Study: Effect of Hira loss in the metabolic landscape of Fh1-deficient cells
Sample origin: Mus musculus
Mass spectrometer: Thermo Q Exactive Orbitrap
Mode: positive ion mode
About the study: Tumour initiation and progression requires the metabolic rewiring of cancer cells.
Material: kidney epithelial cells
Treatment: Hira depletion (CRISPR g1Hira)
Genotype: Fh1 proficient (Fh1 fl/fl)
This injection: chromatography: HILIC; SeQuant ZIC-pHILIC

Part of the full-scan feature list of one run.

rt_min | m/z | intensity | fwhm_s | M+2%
15.79 | 101.071 | 7.2e6 | 54 | -
15.79 | 104.070 | 6.9e6 | 14 | -
15.79 | 79.021 | 3.1e6 | 27 | -
15.97 | 95.060 | 3.5e6 | 15 | -
15.97 | 79.021 | 2.9e6 | 8 | -
15.99 | 331.001 | 5.0e6 | 326 | 13
16.01 | 327.007 | 1.6e7 | 328 | -
16.10 | 104.071 | 6.9e6 | 20 | -
16.10 | 101.071 | 6.4e6 | 11 | -
16.10 | 83.060 | 3.5e6 | 26 | -
16.10 | 79.021 | 3.3e6 | 19 | -
16.24 | 104.070 | 5.2e6 | 14 | -
16.28 | 101.071 | 5.6e6 | 22 | -
16.36 | 329.004 | 1.6e7 | 341 | -
16.48 | 250.051 | 6.1e6 | 18 | 8
16.48 | 445.164 | 4.3e6 | 16 | -
16.51 | 234.077 | 2.9e7 | 34 | 4
16.51 | 83.060 | 2.9e6 | 14 | -
16.59 | 95.060 | 5.1e6 | 25 | -
16.67 | 212.033 | 6.8e6 | 17 | 6
16.73 | 128.949 | 3.5e6 | 17 | -
16.75 | 234.918 | 1.2e8 | 17 | -
16.75 | 274.910 | 9.3e7 | 16 | 2
16.75 | 340.882 | 4.2e7 | 16 | -
16.75 | 402.882 | 2.7e7 | 16 | 2
16.75 | 380.874 | 2.5e7 | 14 | 2
16.75 | 446.846 | 2.0e7 | 14 | -
16.75 | 424.864 | 1.9e7 | 15 | -
16.75 | 208.938 | 1.4e7 | 17 | -
16.75 | 570.847 | 1.3e7 | 14 | -
16.75 | 486.838 | 1.2e7 | 14 | 3
16.75 | 552.810 | 1.0e7 | 14 | -
16.75 | 654.829 | 8.6e6 | 14 | -
16.75 | 508.847 | 8.3e6 | 14 | 4
16.75 | 592.829 | 7.6e6 | 14 | -
16.75 | 314.902 | 7.0e6 | 15 | -
16.75 | 676.811 | 5.8e6 | 14 | 6
16.75 | 530.828 | 5.7e6 | 14 | -
16.75 | 614.811 | 5.4e6 | 14 | -
16.75 | 636.792 | 5.0e6 | 13 | -
16.75 | 698.792 | 4.7e6 | 13 | -
16.75 | 822.793 | 4.5e6 | 13 | -
16.75 | 420.867 | 4.1e6 | 14 | -
16.75 | 592.802 | 3.8e6 | 14 | -
16.75 | 658.774 | 3.7e6 | 13 | -
16.77 | 128.953 | 5.1e8 | 20 | 1
16.77 | 358.892 | 6.6e6 | 15 | -
16.77 | 738.811 | 5.6e6 | 13 | -
16.77 | 105.042 | 4.6e6 | 10 | -
16.78 | 168.946 | 9.1e7 | 18 | 1
16.78 | 318.900 | 5.3e7 | 16 | 2
16.78 | 296.918 | 3.6e7 | 16 | 2
16.78 | 380.900 | 2.6e7 | 16 | -
16.78 | 252.928 | 1.9e7 | 16 | -
16.78 | 526.883 | 1.7e7 | 16 | 4
16.78 | 486.865 | 1.6e7 | 16 | -
16.78 | 548.865 | 1.5e7 | 14 | 4
16.78 | 632.847 | 1.3e7 | 14 | 4
16.78 | 716.829 | 1.1e7 | 14 | -
16.78 | 800.811 | 9.1e6 | 13 | 5
16.78 | 212.936 | 8.1e6 | 17 | -
16.78 | 610.865 | 7.3e6 | 14 | -
16.78 | 694.847 | 7.3e6 | 14 | 5
16.78 | 358.918 | 5.8e6 | 16 | -
16.78 | 106.972 | 5.4e6 | 15 | -
16.78 | 884.794 | 5.3e6 | 11 | 5
16.78 | 778.829 | 4.7e6 | 13 | 3
16.78 | 274.935 | 4.2e6 | 17 | -
16.78 | 442.901 | 4.0e6 | 15 | -
16.80 | 464.883 | 1.8e7 | 16 | 4
16.88 | 78.956 | 9.5e6 | 5 | -
16.88 | 564.839 | 3.7e6 | 9 | 11
16.88 | 648.821 | 3.0e6 | 9 | 11
16.90 | 356.856 | 9.1e6 | 9 | 6
16.90 | 396.848 | 6.3e6 | 9 | 6
16.90 | 418.856 | 5.2e6 | 9 | 5
16.90 | 480.856 | 4.5e6 | 9 | 9
16.90 | 542.857 | 4.2e6 | 10 | 10
16.90 | 502.838 | 3.9e6 | 9 | -
16.90 | 462.820 | 3.7e6 | 9 | 9
16.90 | 440.838 | 3.5e6 | 9 | -
16.92 | 250.892 | 3.2e7 | 11 | 7
16.92 | 290.884 | 2.0e7 | 10 | 7
16.92 | 334.874 | 1.3e7 | 10 | 6
16.92 | 312.892 | 7.6e6 | 11 | 6
16.92 | 396.874 | 5.3e6 | 10 | -
16.92 | 228.910 | 2.8e6 | 13 | -
16.94 | 268.902 | 5.2e6 | 11 | -
16.94 | 224.912 | 3.1e6 | 11 | -
16.94 | 412.822 | 2.9e6 | 9 | -
16.96 | 144.927 | 1.2e8 | 13 | 7
16.96 | 184.920 | 2.6e7 | 12 | -
16.96 | 306.858 | 7.7e6 | 10 | 13
16.96 | 350.848 | 5.4e6 | 10 | 16
16.96 | 372.829 | 3.8e6 | 9 | 15
16.96 | 328.866 | 3.1e6 | 10 | -
16.98 | 266.865 | 1.3e7 | 10 | 17
16.98 | 94.930 | 4.9e6 | 13 | -
16.99 | 160.901 | 3.2e7 | 13 | 14
16.99 | 78.956 | 1.3e7 | 12 | -
16.99 | 200.894 | 9.2e6 | 12 | -
16.99 | 282.839 | 3.5e6 | 9 | -
17.01 | 176.875 | 3.5e6 | 12 | -
17.17 | 250.051 | 2.8e7 | 49 | -
17.39 | 144.982 | 3.3e6 | 57 | -
17.39 | 184.073 | 2.8e6 | 56 | -
17.43 | 95.060 | 3.6e6 | 6 | -
17.43 | 104.071 | 2.8e6 | 26 | -
17.43 | 79.021 | 2.8e6 | 26 | -
17.52 | 79.021 | 2.8e6 | 12 | -
17.60 | 101.071 | 4.3e6 | 35 | -
17.60 | 95.060 | 3.3e6 | 13 | -
17.72 | 104.071 | 3.2e6 | 19 | -
17.80 | 104.071 | 3.2e6 | 5 | -
17.88 | 79.021 | 2.9e6 | 8 | -
18.04 | 101.071 | 4.7e6 | 5 | -
18.06 | 234.077 | 3.4e7 | 164 | 4
18.06 | 112.087 | 7.1e6 | 12 | -
18.06 | 95.060 | 4.4e6 | 12 | -
18.06 | 104.071 | 4.2e6 | 9 | -
18.06 | 79.021 | 3.4e6 | 18 | -
18.35 | 101.071 | 4.4e6 | 20 | -
18.35 | 79.021 | 3.5e6 | 9 | -
18.43 | 104.071 | 5.9e6 | 28 | -
18.61 | 95.060 | 5.2e6 | 12 | -
18.61 | 79.021 | 4.1e6 | 35 | -
18.73 | 104.071 | 5.0e6 | 17 | -
18.83 | 79.021 | 2.7e6 | 7 | -
19.12 | 95.060 | 3.8e6 | 8 | -
19.12 | 79.021 | 3.6e6 | 7 | -
19.32 | 445.164 | 6.4e6 | 110 | -
19.38 | 112.087 | 9.3e6 | 94 | -
19.38 | 104.070 | 6.1e6 | 21 | -
19.38 | 101.071 | 6.0e6 | 26 | -
19.38 | 79.021 | 5.2e6 | 6 | -
19.38 | 95.060 | 4.9e6 | 7 | -
19.45 | 423.182 | 3.9e6 | 86 | -
19.45 | 95.060 | 3.5e6 | 17 | -
19.45 | 79.021 | 3.3e6 | 5 | -
19.45 | 101.071 | 3.1e6 | 13 | -
19.63 | 79.021 | 3.7e6 | 15 | -
19.73 | 79.021 | 3.8e6 | 8 | -
19.73 | 101.071 | 3.0e6 | 20 | -
19.73 | 95.060 | 2.8e6 | 20 | -
19.81 | 104.070 | 2.9e6 | 9 | -
19.93 | 79.021 | 2.9e6 | 8 | -
20.16 | 79.021 | 3.2e6 | 18 | -
20.38 | 104.070 | 3.9e6 | 8 | -
20.44 | 101.071 | 3.1e6 | 6 | -
20.46 | 79.021 | 4.9e6 | 17 | -
20.46 | 104.070 | 4.5e6 | 7 | -
20.50 | 423.182 | 3.5e6 | 35 | 9
20.54 | 101.071 | 3.3e6 | 8 | -
20.58 | 95.060 | 3.5e6 | 6 | -
20.66 | 79.021 | 3.1e6 | 39 | -
20.68 | 95.060 | 4.2e6 | 12 | -
20.68 | 101.071 | 3.2e6 | 14 | -
20.81 | 304.248 | 6.5e6 | 214 | -
20.89 | 104.071 | 4.7e6 | 29 | -
20.89 | 95.060 | 4.7e6 | 6 | -
20.95 | 276.195 | 4.1e6 | 28 | -
20.95 | 144.982 | 3.4e6 | 27 | -
21.23 | 95.060 | 6.3e6 | 27 | -
21.23 | 101.071 | 5.9e6 | 44 | -
21.23 | 104.071 | 5.3e6 | 35 | -
21.23 | 79.021 | 3.1e6 | 16 | -
21.38 | 83.060 | 4.1e6 | 27 | -
21.42 | 144.982 | 6.0e6 | 166 | -
21.56 | 83.060 | 4.7e6 | 14 | -
21.74 | 101.071 | 5.8e6 | 25 | -
21.93 | 143.081 | 3.3e6 | 15 | -
22.11 | 104.071 | 5.1e6 | 24 | -
22.11 | 95.060 | 4.4e6 | 71 | -
22.41 | 101.071 | 9.7e6 | 33 | -
22.41 | 104.071 | 4.5e6 | 21 | -
22.82 | 104.071 | 4.9e6 | 22 | -
22.88 | 143.081 | 4.8e6 | 71 | -
23.04 | 104.071 | 3.9e6 | 9 | -
23.14 | 101.071 | 1.3e7 | 56 | -
23.14 | 104.071 | 5.2e6 | 17 | -
23.14 | 95.060 | 3.9e6 | 20 | -
23.23 | 143.081 | 4.3e6 | 13 | -
23.67 | 143.081 | 4.9e6 | 32 | -
23.67 | 104.071 | 4.7e6 | 25 | -
23.96 | 104.071 | 5.9e6 | 7 | -
23.96 | 143.081 | 5.5e6 | 6 | -
23.96 | 95.060 | 5.2e6 | 39 | -
24.08 | 143.081 | 4.9e6 | 7 | -
24.16 | 83.060 | 9.6e6 | 143 | -
24.16 | 104.071 | 8.4e6 | 11 | -
24.16 | 143.081 | 6.9e6 | 8 | -
24.16 | 95.060 | 6.6e6 | 13 | -
24.16 | 125.071 | 4.0e6 | 86 | -
24.16 | 79.021 | 3.2e6 | 21 | -
24.16 | 88.076 | 3.0e6 | 55 | -
24.16 | 90.091 | 2.7e6 | 37 | -
24.51 | 83.060 | 6.9e6 | 20 | -
24.51 | 104.071 | 5.7e6 | 27 | -
24.51 | 143.081 | 5.1e6 | 21 | -
24.51 | 95.060 | 4.4e6 | 26 | -
24.67 | 83.060 | 6.6e6 | 12 | -
24.85 | 104.071 | 5.7e6 | 14 | -
